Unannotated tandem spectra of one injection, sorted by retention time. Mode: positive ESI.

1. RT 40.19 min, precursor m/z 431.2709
strong (>30%): 375.2876
medium (5-30%): 320.9774 318.9987 413.3707 343.0981

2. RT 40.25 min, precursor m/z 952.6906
strong (>30%): 255.1975 227.1432
medium (5-30%): 935.7678

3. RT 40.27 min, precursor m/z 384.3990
strong (>30%): 323.3296
medium (5-30%): 366.3715
weak (<5%): 338.3769

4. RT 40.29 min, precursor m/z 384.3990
strong (>30%): 323.3714 366.4017 367.3644
medium (5-30%): 324.3208
weak (<5%): 328.3964

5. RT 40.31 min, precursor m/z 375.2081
strong (>30%): 319.1891
medium (5-30%): 357.2477

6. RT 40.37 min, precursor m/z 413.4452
strong (>30%): 301.1398
medium (5-30%): 189.0147 171.0045 111.0437 302.1428 129.0537
weak (<5%): 101.0591 366.3697 325.1591

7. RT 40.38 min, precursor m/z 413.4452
strong (>30%): 395.3748 301.1227 366.3911 396.4144
medium (5-30%): 353.3895 269.2569 255.2630 355.2306 273.2491 302.0796 287.2451 325.1846 367.4022 339.2841

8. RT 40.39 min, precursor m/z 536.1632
strong (>30%): 299.0609 281.0504 149.0444 415.0353
medium (5-30%): 344.9753 359.0276 167.0549 223.0628 221.0835 341.0171 239.0941
weak (<5%): 326.9644

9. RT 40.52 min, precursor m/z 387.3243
strong (>30%): 201.1483
medium (5-30%): 369.3422 219.1910 173.1093 243.2232 370.3194

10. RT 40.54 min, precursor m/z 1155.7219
strong (>30%): 1138.1235 1067.7705 1068.7120 1096.1879 972.4902 893.8794 1109.7476 999.4987 1055.0200 872.7163 1111.5983 1060.6392 673.6684
medium (5-30%): 1125.8633

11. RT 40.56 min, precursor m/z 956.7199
strong (>30%): 255.1937 227.1520
medium (5-30%): 939.8317 387.3629
weak (<5%): 938.8583 359.2323 255.9960

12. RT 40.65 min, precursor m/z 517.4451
strong (>30%): 405.3986
medium (5-30%): 363.4055 502.5319 406.0888

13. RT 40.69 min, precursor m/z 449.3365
strong (>30%): 431.3817
medium (5-30%): 413.4923 393.3773 419.4343 391.4283 417.4074 432.4152 389.4008 433.1847 375.4049 421.5177
weak (<5%): 407.4985 291.3396 387.0247

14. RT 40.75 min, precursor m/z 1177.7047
strong (>30%): 886.6105 885.6077
medium (5-30%): 884.6036 1133.7150 1177.7040

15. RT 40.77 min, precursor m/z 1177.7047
strong (>30%): 886.7688 885.8043
medium (5-30%): 884.7891 1159.9076

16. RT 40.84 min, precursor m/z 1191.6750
strong (>30%): 261.0271 884.6016 279.0377
medium (5-30%): 170.9958 900.5771 380.2455 542.2969 201.0060 158.9957 1147.6885
weak (<5%): 185.0114

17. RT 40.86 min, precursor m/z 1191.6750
strong (>30%): 900.7549 884.7753
medium (5-30%): 542.3785 1173.8790 780.6801

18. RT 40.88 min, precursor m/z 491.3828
strong (>30%): 473.4733 433.4477
medium (5-30%): 474.5484 431.4720 455.4313 435.4024 403.2115 434.4291 472.7805 378.3460 417.4255 415.4398
weak (<5%): 447.3852

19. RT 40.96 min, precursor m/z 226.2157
strong (>30%): 167.1688 166.1180 208.1956
medium (5-30%): 141.0688 209.2365 123.1414
weak (<5%): 226.2131 155.1802

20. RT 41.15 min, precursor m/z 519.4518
strong (>30%): 407.4069 406.4000
medium (5-30%): 501.5074 504.5198 405.4196 364.3938 503.6071 365.4044 502.5677
weak (<5%): 447.5047 363.4099 446.4962 463.3787

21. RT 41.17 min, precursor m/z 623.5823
strong (>30%): 286.2129 337.3233 339.3306 547.6150
medium (5-30%): 605.5071 563.4871 606.6292 565.2808 615.0228 549.6337
weak (<5%): 567.2300 491.5379 576.8742 511.4301

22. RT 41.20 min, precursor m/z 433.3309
strong (>30%): 275.1254 141.0842 127.0655 289.0920 293.2113 307.2304 320.9642 415.3956
medium (5-30%): 85.1150 323.0331 99.0963 416.4300 149.0762 397.4458

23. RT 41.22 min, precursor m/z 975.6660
strong (>30%): 958.0555 890.7352 916.0652 309.2881 313.1578
medium (5-30%): 255.2358 839.7485 815.6505 842.7546 891.6405 483.7723 775.6176 933.1711 889.8785

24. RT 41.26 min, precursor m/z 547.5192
strong (>30%): 210.1353 530.5527
medium (5-30%): 227.1927 529.4669

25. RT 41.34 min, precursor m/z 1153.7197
strong (>30%): 1136.3540 846.7483 686.7291 725.8061 1105.9091 855.5675 1075.7013 701.8416
medium (5-30%): 1117.5890 593.2527 1112.4115 1131.0804 873.5183 424.3389

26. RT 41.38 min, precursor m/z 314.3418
strong (>30%): 296.2922
medium (5-30%): 297.2729
weak (<5%): 254.1908

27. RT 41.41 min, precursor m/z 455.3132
strong (>30%): 437.3188
medium (5-30%): 413.4419 395.2531 315.2328 438.5080 419.3463 397.3531 371.3241 329.1763 353.3496 399.4156 385.4503 412.4181 267.2988

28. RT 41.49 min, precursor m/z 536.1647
strong (>30%): 299.0610 281.0504 149.0445 415.0354
medium (5-30%): 344.9753 359.0275 167.0550 223.0628 221.0836 341.0170 239.0941

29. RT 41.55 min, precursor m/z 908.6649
strong (>30%): 255.1889 227.1419
medium (5-30%): 891.8197
weak (<5%): 890.8137

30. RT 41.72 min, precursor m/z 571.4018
strong (>30%): 553.6896 562.9655 554.6123
medium (5-30%): 370.4467 552.6121 513.4623 527.4714 563.7052 512.3472 515.5019 365.2563 487.3510 528.5015 535.0536

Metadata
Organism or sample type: Homo sapiens
Instrument: LTQ Orbitrap Velos
Study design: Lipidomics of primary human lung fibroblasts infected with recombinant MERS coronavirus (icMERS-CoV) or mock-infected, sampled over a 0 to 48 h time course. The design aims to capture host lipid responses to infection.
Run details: time: 12 h; method: lipidomics LC-MS/MS, HSST3 column, positive mode; treatment: icMERS-CoV infection; material: primary lung fibroblasts
Project: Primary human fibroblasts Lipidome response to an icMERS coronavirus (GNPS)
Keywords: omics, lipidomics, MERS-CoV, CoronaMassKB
